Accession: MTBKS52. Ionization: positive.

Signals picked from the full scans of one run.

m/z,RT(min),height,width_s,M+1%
644.599,17.09,5.5e1,9,-
568.424,17.09,3.8e1,3,-
910.488,17.09,3.7e1,7,-
487.351,17.09,3.1e1,5,-
728.677,17.09,2.8e1,7,-
1134.552,17.09,2.8e1,7,-
523.505,17.09,2.3e1,5,-
746.747,17.09,1.8e1,4,-
1001.508,17.10,5.6e1,13,-
674.645,17.10,5.4e1,4,-
690.684,17.10,4.7e1,4,-
631.583,17.10,4.5e1,7,-
1007.554,17.10,4.5e1,7,-
929.535,17.10,4.2e1,4,-
645.597,17.10,3.9e1,4,-
869.445,17.10,3.8e1,14,-
102.090,17.10,2.9e1,27,-
712.657,17.10,2.8e1,6,-
671.610,17.10,2.6e1,3,-
927.496,17.11,5.9e1,7,-
704.680,17.11,4.9e1,5,-
579.561,17.11,4.8e1,4,-
706.703,17.11,4.6e1,4,-
663.664,17.11,4.5e1,4,-
593.407,17.11,4.4e1,5,-
565.540,17.11,4.3e1,5,-
574.525,17.11,3.9e1,2,-
510.499,17.11,3.9e1,5,-
897.464,17.11,3.9e1,4,42
867.436,17.11,3.8e1,6,-
569.586,17.11,3.5e1,6,-
949.494,17.11,3.4e1,3,-
1021.646,17.11,3.1e1,10,-
712.672,17.11,2.9e1,7,-
362.922,17.11,1.9e1,4,-
722.642,17.11,1.9e1,3,-
1195.459,17.11,1.7e1,4,-
1234.449,17.11,1.4e1,4,-
556.575,17.12,3.7e1,13,-
656.605,17.12,3.3e1,4,-
